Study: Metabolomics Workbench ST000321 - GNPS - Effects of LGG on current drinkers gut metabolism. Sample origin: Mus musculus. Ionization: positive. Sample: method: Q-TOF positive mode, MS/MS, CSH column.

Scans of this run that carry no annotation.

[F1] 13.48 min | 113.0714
strong (>30%): 92.492 87.537 71.410 69.044 45.032
medium (5-30%): 93.691 88.429 76.517 72.267 71.424 68.441 64.573 60.182 57.108 54.304 47.110

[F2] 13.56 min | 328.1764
strong (>30%): 310.161 282.178 282.127 106.987 44.989
medium (5-30%): 294.944 287.123 268.212 235.971 179.042 135.177 114.049

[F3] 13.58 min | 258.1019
strong (>30%): 240.086 186.060 106.064 93.056 73.061
medium (5-30%): 240.135 207.799 187.197 187.152 187.108 160.834 155.036 139.954 139.167 122.106 73.080 48.952

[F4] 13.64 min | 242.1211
strong (>30%): 214.086 106.064
medium (5-30%): 213.954 212.021 168.086 168.049 154.075 150.036 108.083 106.092 78.989
weak (<5%): 150.073 106.142 52.983

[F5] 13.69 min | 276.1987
strong (>30%): 258.147 175.052 171.114 125.070 115.090 87.064
medium (5-30%): 270.211 262.739 217.077 206.949 171.152 121.010 120.979 116.885 115.117 110.937 89.986 87.098

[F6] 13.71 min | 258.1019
strong (>30%): 240.082 106.064
medium (5-30%): 248.838 242.064 240.154 216.131 196.126 186.045 168.038 163.960 145.880 133.016 120.909 106.104 93.067 66.049 55.056 40.975

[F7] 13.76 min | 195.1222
strong (>30%): 116.966
medium (5-30%): 169.179 144.056 136.081 117.069 91.060 83.063 45.053 45.036 41.040
weak (<5%): 184.163 130.084

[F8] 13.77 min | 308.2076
strong (>30%): 177.051 116.086 87.062 73.046
medium (5-30%): 219.981 219.953 188.941 177.082 168.844 167.056 149.960 129.074 106.950 52.987 41.002

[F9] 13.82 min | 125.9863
strong (>30%): 110.078 40.970
medium (5-30%): 57.043 41.024 41.003

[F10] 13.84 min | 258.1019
strong (>30%): 240.083 186.053 106.067
medium (5-30%): 203.182 202.855 192.008 186.078 180.050 142.912 79.931 57.084 57.066
weak (<5%): 238.954 235.178 212.854 201.161 106.135

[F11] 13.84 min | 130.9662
strong (>30%): 101.005 72.917 72.091 44.065 44.049
medium (5-30%): 121.012 108.991 74.016 62.932

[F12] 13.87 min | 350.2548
strong (>30%): 115.093 87.059
medium (5-30%): 320.232 308.179 274.323 274.257 274.227 194.965 171.139 171.112 140.111 117.109 117.074 115.145 115.059 99.957 89.045 87.085

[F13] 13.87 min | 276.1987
strong (>30%): 117.064 115.089
medium (5-30%): 226.962 213.971 118.065 91.052 87.063 87.025 70.062
weak (<5%): 234.008 231.239 193.148 115.959 106.061 76.030

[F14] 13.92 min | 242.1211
strong (>30%): 106.064
medium (5-30%): 242.117 214.084 191.973 107.080
weak (<5%): 199.065 178.067 168.044

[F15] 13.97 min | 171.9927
strong (>30%): 130.967 62.929
medium (5-30%): 131.010 72.042 55.059
